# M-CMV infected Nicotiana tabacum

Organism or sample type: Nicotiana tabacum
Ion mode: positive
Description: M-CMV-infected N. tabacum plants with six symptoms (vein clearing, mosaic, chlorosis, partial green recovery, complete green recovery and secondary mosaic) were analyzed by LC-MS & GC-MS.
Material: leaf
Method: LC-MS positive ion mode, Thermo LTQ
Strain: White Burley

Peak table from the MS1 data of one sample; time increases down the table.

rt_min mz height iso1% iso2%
3.31 303.5 1.9e4 - -
3.31 481.4 1.4e4 - -
3.32 242.0 6.6e4 20 -
3.32 247.2 3.6e4 - -
3.32 374.3 3.1e4 39 -
3.32 462.5 3.0e4 - -
3.32 207.1 3.0e4 - -
3.32 407.3 1.2e4 - -
3.32 313.1 1.1e4 - -
3.32 104.0 2.6e4 - -
3.32 463.5 2.3e4 - -
3.32 119.0 2.0e4 - -
3.32 222.1 1.7e4 - -
3.32 373.7 1.6e4 - -
3.32 464.6 1.4e4 - -
3.32 461.7 1.3e4 - -
3.32 362.2 1.2e4 - -
3.32 390.5 1.2e4 - -
3.33 337.4 5.4e4 - -
3.33 406.2 1.7e4 - -
3.33 333.2 1.4e4 - -
3.33 365.3 1.2e4 - -
3.33 586.7 1.2e4 - -
3.34 332.2 1.4e4 - -
3.34 420.2 1.3e4 - -
3.34 441.1 1.2e4 - -
3.35 688.3 5.2e4 40 -
3.35 302.2 5.0e4 - -
3.35 307.3 2.0e4 - -
3.35 705.3 1.2e4 38 -
3.36 194.1 2.5e4 - -
3.36 315.3 2.2e4 - -
3.36 316.2 1.3e4 - -
3.36 282.2 1.3e4 - -
3.36 360.3 1.2e4 - -
3.37 86.3 3.1e4 - -
3.37 292.2 1.3e4 - -
3.37 493.6 1.2e4 - -
3.38 564.5 4.3e4 41 15
3.38 129.0 2.1e4 - -
3.38 469.7 2.1e4 - -
3.38 436.5 1.2e4 - -
3.38 268.1 2.4e4 - -
3.38 853.7 2.0e4 64 -
3.38 230.1 2.0e4 - -
3.38 463.3 1.4e4 - -
3.38 262.2 1.2e4 - -
3.39 343.2 5.1e4 - -
3.39 229.1 3.3e4 - -
3.39 435.5 2.5e4 - -
3.39 429.4 2.3e4 - -
3.39 437.4 1.8e4 - -
3.39 507.3 1.6e4 - -
3.39 427.7 1.3e4 - -
3.39 426.6 1.2e4 - -
3.39 438.5 1.1e4 - -
3.40 252.1 2.2e4 - -
3.40 256.3 1.7e4 - -
3.40 257.2 1.7e4 - -
3.40 458.0 1.3e4 - -
3.40 430.3 1.3e4 - -
3.41 536.0 1.7e4 - -
3.41 449.2 1.3e4 - -
3.41 458.4 1.3e4 - -
3.41 246.1 2.8e4 - -
3.41 538.0 2.2e4 - -
3.41 837.8 2.2e4 39 -
3.41 443.4 1.7e4 - -
3.41 446.5 1.4e4 - -
3.41 310.2 1.2e4 - -
3.42 685.6 2.2e4 60 -
3.42 80.2 1.8e4 - -
3.42 89.1 1.3e4 - -
3.42 265.4 1.2e4 - -
3.43 384.3 2.1e4 - -
3.43 551.6 1.4e4 - -
3.44 298.1 5.7e4 - -
3.44 303.4 4.3e4 - -
3.44 272.2 2.3e4 - -
3.44 523.4 1.6e4 - -
3.44 716.9 1.6e4 - -
3.44 270.1 5.2e4 - -
3.44 258.1 2.6e4 - -
3.44 325.3 2.1e4 - -
3.44 284.2 1.3e4 - -
3.44 459.4 1.1e4 - -
3.45 389.3 5.7e4 37 -
3.45 173.1 4.8e4 - -
3.45 300.3 2.3e4 - -
3.46 313.1 2.5e4 - -
3.46 191.1 2.0e4 - -
3.46 242.2 1.6e4 - -
3.46 219.1 3.9e4 - -
3.46 175.1 2.3e4 - -
3.46 381.3 1.8e4 - -
3.46 359.2 1.2e4 - -
3.46 251.2 1.2e4 - -
3.47 608.5 2.6e4 - -
3.47 508.2 1.2e4 - -
3.47 461.8 1.1e4 - -
